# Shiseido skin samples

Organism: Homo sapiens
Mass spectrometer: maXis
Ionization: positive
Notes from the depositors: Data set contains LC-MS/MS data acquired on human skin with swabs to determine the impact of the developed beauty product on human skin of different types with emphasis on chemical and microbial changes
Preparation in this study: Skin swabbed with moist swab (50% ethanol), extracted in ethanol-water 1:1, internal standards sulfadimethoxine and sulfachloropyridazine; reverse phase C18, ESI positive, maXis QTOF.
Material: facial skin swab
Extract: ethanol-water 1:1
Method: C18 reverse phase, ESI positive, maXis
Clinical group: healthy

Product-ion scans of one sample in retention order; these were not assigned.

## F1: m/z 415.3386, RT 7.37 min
109.0993 → 48
131.0681 → 102
137.1320 → 55
161.1294 → 46
223.0466 → 61
245.1574 → 61
267.2661 → 63
276.9026 → 48
280.1351 → 55
371.3328 → 61
412.2594 → 58
412.7668 → 104
413.3220 → 999
415.3413 → 753

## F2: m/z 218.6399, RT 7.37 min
109.1012 → 81
113.0021 → 60
131.0012 → 129
136.1271 → 101
149.0114 → 100
152.0795 → 90
167.0199 → 220
212.8534 → 110
216.1093 → 41
217.1040 → 999

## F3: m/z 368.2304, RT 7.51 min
95.0925 → 51
109.1006 → 37
151.0528 → 42
174.0721 → 39
202.9478 → 36
219.0503 → 58
235.1016 → 46
249.0637 → 35
277.0992 → 39
311.2964 → 137
315.2130 → 62
319.1098 → 41
346.7186 → 56
368.2309 → 999

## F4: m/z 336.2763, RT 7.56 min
93.0537 → 162
111.0645 → 132
130.9997 → 154
149.0176 → 340
167.0244 → 324
186.1294 → 156
196.1373 → 209
224.1499 → 201
239.2371 → 156
297.0670 → 129
299.2267 → 146
313.2035 → 164
317.1855 → 156
336.2797 → 999

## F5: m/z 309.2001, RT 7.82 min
109.0956 → 48
145.0510 → 44
167.0652 → 38
171.0347 → 45
176.0713 → 514
179.1467 → 59
193.0897 → 56
209.1922 → 44
219.0676 → 48
237.0625 → 93
263.0782 → 156
287.1920 → 38
307.1039 → 172
309.1993 → 999

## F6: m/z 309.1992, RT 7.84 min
132.0447 → 50
154.0601 → 51
167.0638 → 40
176.0711 → 441
207.0488 → 46
225.0596 → 43
237.0656 → 60
263.0825 → 149
264.0789 → 42
281.0876 → 68
287.1816 → 39
298.2166 → 46
307.1039 → 196
309.2014 → 999

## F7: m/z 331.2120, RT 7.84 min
145.0516 → 45
154.0570 → 53
167.0626 → 97
176.0669 → 42
189.0801 → 119
198.0821 → 345
219.0538 → 65
233.0680 → 60
263.0801 → 77
307.1051 → 140
311.2938 → 225
312.3024 → 54
329.1985 → 68
331.2139 → 999

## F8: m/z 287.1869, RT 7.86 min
123.0444 → 45
154.0554 → 999
155.0538 → 36
175.0248 → 48
181.0358 → 50
194.0449 → 52
219.0534 → 90
237.0605 → 101
263.0818 → 211
265.1751 → 154
287.1861 → 329

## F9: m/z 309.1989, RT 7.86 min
132.0486 → 43
154.0553 → 47
155.0453 → 43
167.0652 → 75
176.0695 → 697
189.0429 → 138
194.0374 → 41
207.0509 → 51
219.0536 → 153
249.2624 → 55
263.0804 → 215
273.2595 → 42
307.1035 → 184
309.2008 → 999

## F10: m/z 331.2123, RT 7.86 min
81.0710 → 37
145.0545 → 73
153.0484 → 37
167.0654 → 69
189.0436 → 65
198.0831 → 230
207.0501 → 67
219.0550 → 88
263.0802 → 125
289.1002 → 38
307.1015 → 109
311.2937 → 294
312.2917 → 42
331.2118 → 999

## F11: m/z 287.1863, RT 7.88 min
141.0493 → 44
153.0496 → 108
154.0562 → 999
155.0523 → 50
193.0408 → 80
219.0528 → 45
229.0647 → 47
237.0692 → 58
240.9194 → 57
241.1321 → 52
263.0847 → 194
265.1760 → 87
271.2630 → 45
287.1887 → 899

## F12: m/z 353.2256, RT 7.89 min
97.1004 → 171
101.0589 → 150
138.0487 → 155
145.0536 → 287
167.0247 → 140
176.0653 → 181
190.0876 → 183
220.0918 → 164
241.1431 → 137
263.0877 → 314
307.1009 → 166
311.2905 → 404
351.1885 → 145
353.2306 → 999

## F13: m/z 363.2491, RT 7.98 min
111.0795 → 220
140.1436 → 246
149.0202 → 126
246.9489 → 105
252.1299 → 170
278.8993 → 135
282.8871 → 260
300.8780 → 109
306.9431 → 144
310.8421 → 100
330.2047 → 148
343.2162 → 111
361.2458 → 153
363.2496 → 999

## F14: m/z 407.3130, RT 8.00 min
234.2329 → 41
275.1473 → 41
275.8337 → 52
298.8127 → 46
302.8809 → 43
340.8443 → 30
342.2346 → 39
359.2484 → 50
366.2720 → 37
371.2547 → 42
377.8532 → 46
386.3278 → 37
405.2583 → 56
407.3119 → 999

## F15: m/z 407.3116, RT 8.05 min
145.1000 → 88
172.9936 → 160
180.0864 → 136
224.9267 → 149
259.1012 → 90
311.2687 → 84
326.7570 → 58
407.3143 → 999

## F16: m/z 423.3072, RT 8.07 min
142.1215 → 57
153.0507 → 40
172.9871 → 38
177.1095 → 41
191.0277 → 38
240.9218 → 61
267.0883 → 57
278.8988 → 41
297.2602 → 41
360.8597 → 71
393.2896 → 49
395.2434 → 62
401.2410 → 42
423.3095 → 999

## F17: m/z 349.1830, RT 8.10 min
107.1177 → 14
111.0806 → 34
123.0425 → 42
258.2502 → 34
285.1590 → 52
294.9203 → 26
329.1984 → 31
330.9970 → 31
331.2606 → 45
331.3029 → 28
347.1707 → 56
347.2947 → 23
349.1832 → 999

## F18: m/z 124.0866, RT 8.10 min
123.0894 → 165
124.0387 → 90
124.0871 → 999

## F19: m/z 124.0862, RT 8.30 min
123.0904 → 240
123.1156 → 75
124.0428 → 64
124.0870 → 999

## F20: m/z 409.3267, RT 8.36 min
243.9501 → 33
259.0943 → 55
268.2687 → 24
272.0454 → 30
300.2699 → 37
333.7478 → 26
336.2997 → 60
350.2188 → 37
363.3238 → 43
363.8166 → 101
365.2856 → 50
371.2207 → 35
377.3319 → 31
409.3264 → 999

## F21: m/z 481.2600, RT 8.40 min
89.0589 → 167
117.9908 → 116
142.9427 → 97
149.0681 → 79
282.1964 → 109
441.2644 → 118
446.3596 → 102
460.4163 → 114
464.2634 → 93
478.3657 → 118
478.7496 → 64
479.3676 → 93
479.4249 → 99
481.2583 → 999

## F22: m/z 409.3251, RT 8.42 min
99.0765 → 49
121.1022 → 72
241.9195 → 14
242.2854 → 56
343.3270 → 34
346.7985 → 9
391.3422 → 31
406.7115 → 49
409.3277 → 999

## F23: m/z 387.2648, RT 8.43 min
80.9484 → 182
125.1311 → 112
197.2006 → 88
301.1283 → 141
311.2950 → 508
339.0232 → 98
339.1028 → 103
358.8109 → 108
370.3412 → 98
371.2072 → 101
373.2142 → 98
385.2150 → 93
385.2984 → 237
387.2622 → 999

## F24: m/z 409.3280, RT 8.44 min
80.9512 → 65
151.0723 → 46
151.1499 → 51
156.9987 → 57
177.1368 → 49
201.0652 → 62
219.2170 → 93
234.2260 → 62
240.8831 → 66
317.2744 → 36
350.9955 → 49
351.2366 → 42
391.3434 → 44
409.3296 → 999

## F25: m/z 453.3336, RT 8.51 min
138.9773 → 55
147.1016 → 50
214.9836 → 38
241.1801 → 32
257.2073 → 38
301.2489 → 62
302.8300 → 55
362.8353 → 28
433.3738 → 39
450.2484 → 53
450.7395 → 52
451.3372 → 889
451.5195 → 37
453.3334 → 999

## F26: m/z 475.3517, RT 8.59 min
177.1614 → 98
280.8115 → 90
311.2909 → 907
311.3317 → 108
312.2952 → 498
331.2587 → 101
369.2515 → 136
404.7841 → 129
439.4299 → 93
457.2691 → 90
459.3107 → 137
473.2534 → 101
473.3004 → 116
475.3567 → 999

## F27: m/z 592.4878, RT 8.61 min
102.0633 → 124
149.1347 → 120
164.1248 → 124
177.1144 → 181
199.1626 → 117
240.1829 → 120
310.2884 → 146
349.1805 → 136
421.2373 → 109
446.3574 → 112
477.0040 → 117
589.4644 → 163
589.5528 → 131
592.4901 → 999

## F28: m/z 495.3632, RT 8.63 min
95.0847 → 60
184.8844 → 65
208.1658 → 54
261.0884 → 78
288.8885 → 55
352.1192 → 73
360.8578 → 62
383.8492 → 100
400.3083 → 71
400.8401 → 97
421.8551 → 59
447.8743 → 68
490.3287 → 71
495.3647 → 999

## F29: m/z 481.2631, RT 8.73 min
113.1151 → 83
133.0887 → 41
223.0489 → 45
280.2665 → 51
304.8453 → 36
343.2657 → 49
396.3344 → 66
434.4347 → 96
435.2185 → 92
465.3605 → 62
479.0326 → 34
479.2560 → 75
479.3971 → 40
481.2597 → 999

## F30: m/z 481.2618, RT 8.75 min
175.0298 → 52
196.1350 → 49
300.8944 → 52
342.7588 → 48
380.3419 → 34
438.8144 → 54
460.7828 → 48
462.7462 → 31
478.2975 → 50
479.2506 → 35
479.3212 → 24
479.4205 → 31
481.2622 → 999

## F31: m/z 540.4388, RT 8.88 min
196.1328 → 213
224.1596 → 51
236.1609 → 67
240.1595 → 50
250.1751 → 74
281.2896 → 104
282.2802 → 389
283.2802 → 181
284.2949 → 44
299.3018 → 185
537.5345 → 335
538.2929 → 60
538.5381 → 229
540.4384 → 999

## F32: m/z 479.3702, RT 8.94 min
133.1072 → 97
136.9711 → 123
222.9153 → 118
241.0784 → 77
257.2097 → 93
279.1978 → 149
362.8251 → 82
363.1814 → 97
398.8742 → 79
420.2298 → 85
450.7824 → 137
459.2846 → 86
476.2993 → 81
479.3680 → 999

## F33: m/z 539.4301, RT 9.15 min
129.0909 → 20
177.1683 → 22
223.2072 → 26
282.2809 → 89
283.2915 → 25
289.1547 → 32
360.7393 → 40
382.2971 → 22
445.7270 → 23
504.4377 → 21
537.3726 → 27
537.4174 → 29
537.5317 → 30
539.4277 → 999

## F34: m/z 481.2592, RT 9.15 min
123.1203 → 37
209.1245 → 66
212.0328 → 42
213.1032 → 38
226.2137 → 46
240.9061 → 43
327.1945 → 36
391.1892 → 67
429.1037 → 57
454.7627 → 37
463.4282 → 45
478.4013 → 54
479.2541 → 43
481.2603 → 999

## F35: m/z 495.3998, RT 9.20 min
118.0978 → 252
287.1819 → 148
327.2461 → 129
329.2015 → 168
363.7554 → 78
401.8499 → 154
404.7713 → 125
430.3030 → 187
437.0265 → 123
450.8825 → 98
454.2606 → 98
493.2947 → 113
493.4297 → 142
495.3959 → 999

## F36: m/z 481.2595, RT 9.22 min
180.1028 → 56
222.9039 → 96
240.9123 → 74
309.9052 → 78
311.1385 → 68
352.8099 → 58
360.8483 → 56
362.8332 → 68
405.3677 → 49
445.2851 → 75
458.8315 → 40
479.1843 → 32
481.2638 → 999

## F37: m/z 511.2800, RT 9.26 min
113.0938 → 48
133.0893 → 49
142.9393 → 999
143.9427 → 36
160.9507 → 160
213.1152 → 42
272.1790 → 41
325.7469 → 49
340.9980 → 36
353.1290 → 54
374.0930 → 37
492.4737 → 63
508.4209 → 36
511.2763 → 340

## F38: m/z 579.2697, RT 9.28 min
90.0626 → 57
142.9371 → 112
163.1517 → 43
164.9208 → 999
164.9754 → 68
166.9141 → 105
210.9249 → 180
300.2731 → 61
303.2817 → 41
312.2994 → 52
411.4578 → 48
509.3365 → 61
511.2805 → 51
576.4788 → 43

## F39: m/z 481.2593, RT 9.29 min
177.1123 → 48
257.1036 → 89
300.8824 → 59
401.8027 → 44
438.0150 → 52
464.2993 → 66
478.4257 → 75
478.6951 → 15
479.2909 → 52
479.4067 → 45
481.2625 → 999

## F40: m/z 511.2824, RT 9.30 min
142.9385 → 999
144.9331 → 35
160.9504 → 158
273.1797 → 31
511.2830 → 183

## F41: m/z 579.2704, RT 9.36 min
142.9380 → 157
164.9219 → 999
166.9135 → 58
187.1282 → 34
210.9257 → 69
211.0350 → 34
243.1205 → 32
283.2629 → 42
341.2930 → 39
439.3414 → 31
481.3414 → 33
528.3013 → 42
543.5172 → 37
579.2668 → 72

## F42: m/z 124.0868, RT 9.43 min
123.0909 → 313
123.1202 → 23
123.9641 → 56
124.0390 → 28
124.0871 → 999
124.1190 → 66

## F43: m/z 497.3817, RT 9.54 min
133.0877 → 279
161.1182 → 120
400.7930 → 96
477.4253 → 57
481.2799 → 66
494.2614 → 112
495.2788 → 102
495.4032 → 60
495.4555 → 285
495.7854 → 165
497.3887 → 999

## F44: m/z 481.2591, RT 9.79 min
209.1265 → 62
228.1356 → 47
262.1400 → 55
315.1462 → 55
326.2146 → 65
347.9753 → 65
403.1089 → 43
479.0245 → 49
479.2006 → 45
479.2436 → 38
479.4308 → 78
481.2598 → 999

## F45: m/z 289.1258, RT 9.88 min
155.0202 → 169
289.1237 → 999

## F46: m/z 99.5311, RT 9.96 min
79.0180 → 342
88.0238 → 995
97.0287 → 999

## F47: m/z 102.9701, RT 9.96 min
79.0182 → 89
84.9600 → 999
88.0231 → 181
97.0293 → 238
102.9698 → 344

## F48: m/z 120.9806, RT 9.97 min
84.9600 → 999
102.9707 → 434
120.9810 → 322

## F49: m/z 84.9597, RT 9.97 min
84.9610 → 999

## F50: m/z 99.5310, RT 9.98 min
79.0180 → 299
80.0224 → 31
80.9925 → 32
82.0275 → 36
88.0034 → 45
88.0238 → 999
89.0264 → 51
91.0295 → 113
92.0246 → 31
96.0082 → 34
96.1058 → 31
97.0297 → 780

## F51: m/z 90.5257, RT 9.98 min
79.0179 → 412
79.5215 → 61
88.0232 → 999
88.4964 → 70
88.6775 → 38
90.5272 → 153

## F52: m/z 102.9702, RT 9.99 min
79.0175 → 115
84.9604 → 999
88.0221 → 344
91.0274 → 64
97.0294 → 253
99.0250 → 30
100.0316 → 39
102.9702 → 352

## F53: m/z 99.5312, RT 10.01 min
79.0180 → 413
80.9949 → 30
87.0049 → 38
88.0233 → 999
91.0272 → 124
96.0100 → 31
97.0095 → 79
97.0291 → 592

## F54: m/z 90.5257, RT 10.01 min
79.0178 → 374
79.0581 → 119
82.0285 → 124
88.0236 → 999
